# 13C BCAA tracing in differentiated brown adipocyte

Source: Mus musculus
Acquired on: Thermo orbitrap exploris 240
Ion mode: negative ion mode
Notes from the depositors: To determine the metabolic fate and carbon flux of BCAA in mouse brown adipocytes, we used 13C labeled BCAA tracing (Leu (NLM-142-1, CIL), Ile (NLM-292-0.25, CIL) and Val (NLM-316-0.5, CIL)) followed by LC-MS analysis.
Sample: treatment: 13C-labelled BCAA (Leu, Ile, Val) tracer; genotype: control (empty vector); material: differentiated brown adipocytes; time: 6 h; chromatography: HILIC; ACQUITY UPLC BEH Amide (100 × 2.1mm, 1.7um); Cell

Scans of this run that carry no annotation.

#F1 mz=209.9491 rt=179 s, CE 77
61.988|100
209.949|26

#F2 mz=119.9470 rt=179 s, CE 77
45.993|4
61.988|100
79.957|25
119.947|7

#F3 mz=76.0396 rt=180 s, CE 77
76.040|100

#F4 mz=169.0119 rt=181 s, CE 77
59.014|5
87.009|100
109.041|4
134.865|4

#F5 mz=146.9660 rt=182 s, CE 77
45.993|3
61.988|100

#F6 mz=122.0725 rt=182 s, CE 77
46.002|11
61.988|33
75.064|44
79.957|90
94.981|41
122.073|100

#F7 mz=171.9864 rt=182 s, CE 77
61.988|100
87.009|13
101.981|5
134.866|6
136.863|8
154.947|10

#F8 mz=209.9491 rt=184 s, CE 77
61.988|100
124.992|3
209.949|25

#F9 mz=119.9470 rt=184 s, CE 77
61.988|100
79.957|19
119.947|6

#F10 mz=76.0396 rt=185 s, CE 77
76.012|1
76.040|100

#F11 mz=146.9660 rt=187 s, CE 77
45.993|3
61.988|100

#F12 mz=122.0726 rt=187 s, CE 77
46.002|9
61.988|40
75.064|33
79.957|100
94.981|42
122.073|77

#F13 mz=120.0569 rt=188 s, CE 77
61.988|100
79.957|20
120.057|10

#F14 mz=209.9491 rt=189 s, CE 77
61.988|100
79.957|3
124.991|10
209.949|25

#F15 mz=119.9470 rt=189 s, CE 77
45.993|4
61.988|100
79.957|19
119.947|6

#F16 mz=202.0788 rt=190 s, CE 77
59.014|100
60.017|4
61.988|13
87.009|4
91.040|4
117.929|3
121.030|29
159.033|5
174.993|3

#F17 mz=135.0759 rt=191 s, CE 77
61.988|20
65.014|3
66.010|11
73.030|6
92.026|4
99.926|9
107.050|4
109.942|100
135.076|30

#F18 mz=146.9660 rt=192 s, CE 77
45.993|3
61.988|100

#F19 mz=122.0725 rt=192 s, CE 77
46.002|5
61.988|84
75.064|24
79.957|100
94.981|45
122.073|49

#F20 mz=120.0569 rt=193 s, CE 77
61.988|100
79.957|7
120.057|3

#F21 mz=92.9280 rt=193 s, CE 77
74.068|1
92.928|100

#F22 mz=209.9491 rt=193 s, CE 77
61.988|100
124.991|3
209.949|31

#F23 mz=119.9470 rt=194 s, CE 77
45.993|3
61.988|100
79.957|7
119.947|7

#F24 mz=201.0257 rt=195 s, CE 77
59.014|100
61.988|9
157.036|6
157.077|3
201.025|12

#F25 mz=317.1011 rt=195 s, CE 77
61.988|67
70.946|42
92.928|58
94.925|100
100.975|30
135.946|40
184.103|29
239.120|30

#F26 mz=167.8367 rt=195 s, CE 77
132.868|100
167.836|19

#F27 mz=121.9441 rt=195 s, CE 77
46.002|4
61.988|100
75.064|14
79.957|28
94.981|12
121.944|7

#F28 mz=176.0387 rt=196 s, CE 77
44.998|41
59.014|81
71.014|69
72.993|100
75.009|25
85.030|30
87.009|76
89.025|34
99.009|84
117.019|34
119.947|21
129.019|22
134.048|30
146.863|23

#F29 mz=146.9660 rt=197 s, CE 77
61.988|100

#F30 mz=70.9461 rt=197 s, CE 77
41.003|5
41.732|3
43.019|3
46.313|2
47.523|3
47.900|2
48.249|2
49.804|2
52.606|2
54.626|2
55.322|3
56.466|2
61.019|3
70.946|100

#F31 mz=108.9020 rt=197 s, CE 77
72.943|6
81.046|11
108.902|100

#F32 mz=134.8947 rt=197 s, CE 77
66.010|2
66.037|1
91.030|1
99.926|13
109.942|4
134.895|100

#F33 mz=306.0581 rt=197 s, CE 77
61.988|100

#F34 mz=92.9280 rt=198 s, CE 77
65.014|1
92.928|100

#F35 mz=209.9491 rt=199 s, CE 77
61.988|100
209.949|30

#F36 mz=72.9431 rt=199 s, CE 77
42.467|4
44.612|4
44.998|25
49.834|3
51.650|4
52.585|4
65.098|3
72.943|100

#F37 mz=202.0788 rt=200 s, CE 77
56.908|16
59.014|43
67.958|15
89.909|16
92.928|34
94.925|100
96.922|21
97.113|16
144.870|58
158.061|22
167.860|18

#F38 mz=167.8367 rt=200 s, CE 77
132.868|100
167.836|22

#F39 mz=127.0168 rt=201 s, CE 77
41.999|61
60.062|29
80.921|26
81.953|36
82.946|33
100.004|100
109.104|31
127.015|46

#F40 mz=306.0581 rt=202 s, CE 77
61.988|100
229.135|4

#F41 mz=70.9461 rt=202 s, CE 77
41.003|6
44.130|2
46.485|2
49.669|2
51.676|2
57.565|2
59.932|2
66.414|2
70.946|100

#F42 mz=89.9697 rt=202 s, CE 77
40.374|38
40.730|36
41.180|40
41.257|39
41.294|35
42.078|43
43.457|38
45.773|46
50.366|46
61.399|38
66.193|44
66.246|35
71.644|38
72.943|100

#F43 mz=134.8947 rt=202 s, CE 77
66.010|2
99.926|11
108.040|1
109.942|2
134.895|100

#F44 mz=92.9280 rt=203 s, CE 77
55.004|1
65.015|1
65.999|1
92.928|100

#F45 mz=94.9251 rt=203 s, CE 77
41.990|1
67.030|2
79.957|3
94.925|100

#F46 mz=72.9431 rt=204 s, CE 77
43.347|3
43.447|3
44.998|22
55.249|3
72.943|100

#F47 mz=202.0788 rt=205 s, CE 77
49.858|41
53.289|41
59.014|62
63.355|40
65.224|41
94.925|100
99.185|39
188.231|40

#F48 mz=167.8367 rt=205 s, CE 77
66.010|3
97.982|4
124.993|3
132.868|100
167.836|17

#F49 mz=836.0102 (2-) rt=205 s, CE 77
193.979|74
195.976|100
197.973|55
301.982|65
303.979|54
328.484|56
329.483|72
330.481|56
409.986|79
462.989|75
463.987|57
464.985|55
489.490|55
490.489|55

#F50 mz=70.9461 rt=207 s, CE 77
41.003|4
46.600|2
52.328|2
58.232|2
69.365|2
70.946|100

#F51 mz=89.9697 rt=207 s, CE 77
50.070|29
61.885|32
72.943|100

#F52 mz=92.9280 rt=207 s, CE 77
65.015|1
72.063|1
74.930|1
92.928|100

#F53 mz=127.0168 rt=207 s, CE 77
41.999|100
42.961|34
72.943|60
100.004|53
127.015|56

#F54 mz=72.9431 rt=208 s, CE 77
44.998|19
46.410|3
49.890|3
50.706|3
52.334|4
53.132|3
58.041|3
72.943|100

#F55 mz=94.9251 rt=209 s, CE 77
67.030|3
72.005|1
76.970|2
79.957|2
94.925|100

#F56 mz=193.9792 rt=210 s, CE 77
70.946|100
85.041|4
87.973|29
95.010|3

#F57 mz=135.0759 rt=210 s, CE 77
50.973|5
65.015|9
66.010|18
84.945|5
92.026|12
99.926|93
100.107|5
100.926|8
108.040|14
109.942|33
135.076|100

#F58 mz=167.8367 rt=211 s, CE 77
66.010|4
97.982|3
132.868|100
167.836|17

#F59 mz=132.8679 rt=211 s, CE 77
47.050|1
53.056|1
97.931|1
107.036|1
111.876|1
132.868|100

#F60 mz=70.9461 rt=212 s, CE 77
41.003|4
41.524|3
43.019|4
44.733|2
48.660|3
55.060|3
59.748|3
62.955|3
70.946|100
